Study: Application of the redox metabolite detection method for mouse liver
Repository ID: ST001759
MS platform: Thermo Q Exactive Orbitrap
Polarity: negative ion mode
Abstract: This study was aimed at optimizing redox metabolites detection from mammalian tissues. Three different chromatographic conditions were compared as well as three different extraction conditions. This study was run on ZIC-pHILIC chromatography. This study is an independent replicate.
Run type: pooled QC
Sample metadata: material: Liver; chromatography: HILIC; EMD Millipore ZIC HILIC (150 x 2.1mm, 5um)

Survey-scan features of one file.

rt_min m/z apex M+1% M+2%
2.39 207.012 5.9e4 - -
2.39 167.072 2.4e4 - -
2.39 295.228 2.2e4 - -
2.39 139.040 1.7e4 - -
2.39 227.165 1.6e4 - -
2.42 194.906 7.1e4 - -
2.42 182.989 3.4e4 - -
2.42 179.056 2.5e4 - -
2.42 161.989 2.3e4 - -
2.42 145.087 2.1e4 - -
2.42 236.079 2.0e4 - -
2.42 225.150 1.9e4 - -
2.42 446.971 1.9e4 - -
2.42 341.115 1.8e4 - -
2.42 194.011 1.7e4 - -
2.44 428.112 8.9e4 - -
2.44 157.983 7.0e4 - -
2.44 199.976 4.0e4 - -
2.44 161.036 3.7e4 - -
2.44 149.061 3.2e4 - -
2.44 236.092 3.2e4 - -
2.44 125.061 3.1e4 - -
2.44 221.155 2.5e4 - -
2.44 430.109 2.4e4 - -
2.44 344.036 2.3e4 - -
2.44 156.943 2.2e4 - -
2.44 399.086 2.2e4 - -
2.44 163.040 1.9e4 - -
2.44 97.030 1.9e4 - -
2.44 407.281 1.7e4 - -
2.44 136.949 1.6e4 - -
2.47 135.056 5.6e4 - -
2.47 162.960 5.1e4 - -
2.47 202.109 3.9e4 - -
2.47 170.082 2.7e4 - -
2.47 212.075 2.6e4 - -
2.47 114.020 2.1e4 - -
2.47 167.020 2.1e4 - -
2.47 151.051 2.0e4 - -
2.47 197.958 1.7e4 - -
2.47 291.160 1.6e4 - -
2.49 184.968 4.0e4 - -
2.49 93.019 3.9e4 - -
2.49 180.034 2.7e4 - -
2.49 143.035 2.7e4 - -
2.49 107.934 2.1e4 - -
2.49 175.025 1.6e4 - -
2.51 394.966 3.1e4 - -
2.52 298.943 4.9e4 - -
2.52 94.993 3.3e4 - -
2.52 139.077 2.4e4 - -
2.52 213.150 2.3e4 - -
2.52 123.045 2.1e4 - -
2.52 80.012 1.9e4 - -
2.52 236.979 1.9e4 - -
2.52 85.004 1.8e4 - -
2.52 236.174 1.8e4 - -
2.52 236.096 1.7e4 - -
2.54 172.991 9.2e4 - -
2.54 130.087 2.8e4 - -
2.54 96.970 2.4e4 - -
2.54 165.997 2.3e4 - -
2.54 153.031 2.1e4 - -
2.54 130.051 2.0e4 - -
2.54 236.079 1.8e4 - -
2.54 714.512 1.6e4 - -
2.57 163.077 2.0e4 - -
2.57 138.056 1.7e4 - -
2.57 235.954 1.5e4 - -
2.57 794.560 1.5e4 - -
2.59 171.012 4.1e4 - -
2.59 206.082 1.5e4 - -
2.62 213.016 2.4e4 - -
2.62 248.973 2.1e4 - -
2.62 557.331 1.9e4 - -
2.62 194.940 1.7e4 - -
2.64 194.011 2.1e4 - -
2.64 223.077 2.1e4 - -
2.64 123.009 2.1e4 - -
2.64 848.602 1.9e4 - -
2.64 197.155 1.8e4 - -
2.64 792.545 1.8e4 - -
2.64 136.994 1.6e4 - -
2.67 185.009 5.4e4 - -
2.67 83.014 2.1e4 - -
2.67 114.020 2.1e4 - -
2.67 144.976 2.1e4 - -
2.67 164.955 1.6e4 - -
2.67 207.103 1.5e4 - -
2.67 114.056 1.5e4 - -
2.69 201.113 2.6e4 - -
2.69 235.954 1.5e4 - -
2.69 282.911 1.5e4 - -
2.72 236.048 2.9e4 - -
2.72 149.001 2.9e4 - -
2.72 298.943 2.9e4 - -
2.72 207.945 2.1e4 - -
2.72 221.118 1.9e4 - -
2.72 277.217 1.7e4 - -
2.72 179.072 1.7e4 - -
2.72 181.992 1.6e4 - -
2.72 247.170 1.5e4 - -
2.74 131.036 4.4e4 - -
2.74 167.038 2.6e4 - -
2.74 123.009 2.4e4 - -
2.74 130.993 1.8e4 - -
2.77 105.989 8.7e4 - -
2.77 162.961 6.5e4 - -
2.77 158.082 4.3e4 - -
2.77 157.051 2.4e4 - -
2.77 141.056 2.3e4 - -
2.77 280.903 2.2e4 - -
2.77 394.965 2.0e4 - -
2.77 397.227 2.0e4 - -
2.77 130.096 1.9e4 - -
2.77 312.914 1.7e4 - -
2.77 173.118 1.6e4 - -
2.77 206.163 1.6e4 - -
2.79 147.020 4.9e4 - -
2.79 170.002 4.2e4 - -
2.79 249.171 2.5e4 - -
2.79 119.050 1.9e4 - -
2.79 85.004 1.6e4 - -
2.82 156.943 3.4e4 - -
2.82 112.999 2.5e4 - -
2.82 381.232 2.0e4 - -
2.82 327.190 1.9e4 - -
2.82 240.059 1.7e4 - -
2.82 83.014 1.7e4 - -
2.82 557.330 1.6e4 - -
2.82 130.051 1.6e4 - -
2.82 116.035 1.5e4 - -
2.84 198.954 6.9e4 - -
2.84 428.112 5.1e4 - -
2.84 93.019 4.2e4 - -
2.84 131.071 3.8e4 - -
2.84 296.617 2.5e4 - -
2.84 199.134 2.5e4 - -
2.84 97.030 2.0e4 - -
2.84 223.077 1.9e4 - -
2.87 131.036 3.7e4 - -
2.87 490.411 2.4e4 - -
2.87 236.979 2.3e4 - -
2.87 162.093 2.1e4 - -
2.87 139.040 2.0e4 - -
2.87 282.911 1.7e4 - -
2.87 430.109 1.6e4 - -
2.89 188.986 4.9e4 - -
2.89 156.943 2.8e4 - -
2.89 80.012 2.1e4 - -
2.89 395.390 1.9e4 - -
2.89 197.155 1.8e4 - -
2.89 299.149 1.6e4 - -
2.89 181.087 1.6e4 - -
2.89 236.079 1.5e4 - -
2.92 298.914 5.5e4 - -
2.92 360.889 2.8e4 - -
2.92 188.093 2.1e4 - -
2.92 86.025 2.1e4 - -
2.92 253.145 2.1e4 - -
2.92 181.992 1.9e4 - -
2.92 192.103 1.9e4 - -
2.92 97.041 1.7e4 - -
2.92 466.988 1.6e4 - -
2.92 699.481 1.6e4 - -
2.94 276.932 2.9e4 - -
2.94 149.998 5.4e4 - -
2.94 190.054 3.6e4 - -
2.94 268.236 2.6e4 - -
2.94 178.051 2.3e4 - -
2.94 303.233 2.2e4 - -
2.94 183.139 1.6e4 - -
2.94 221.155 1.6e4 - -
2.94 136.994 1.6e4 - -
2.94 166.044 1.6e4 - -
2.97 294.904 3.3e4 - -
2.97 91.040 2.9e4 - -
2.97 100.040 2.7e4 - -
2.97 133.066 2.6e4 - -
2.97 165.997 2.4e4 - -
2.97 341.115 1.7e4 - -
2.97 228.010 1.6e4 - -
2.97 141.019 1.6e4 - -
2.99 114.936 8.8e4 - -
2.99 258.921 5.6e4 - -
2.99 339.327 2.5e4 - -
2.99 212.075 2.4e4 - -
2.99 125.900 2.4e4 - -
2.99 123.009 2.1e4 - -
2.99 166.958 1.9e4 - -
2.99 122.003 1.7e4 - -
2.99 242.176 1.7e4 - -
2.99 179.072 1.6e4 - -
2.99 224.028 1.5e4 - -
3.02 179.995 8.6e4 - -
3.02 131.036 3.4e4 - -
3.02 201.113 2.4e4 - -
3.02 144.030 1.8e4 - -
3.02 236.078 1.8e4 - -
3.02 130.993 1.8e4 - -
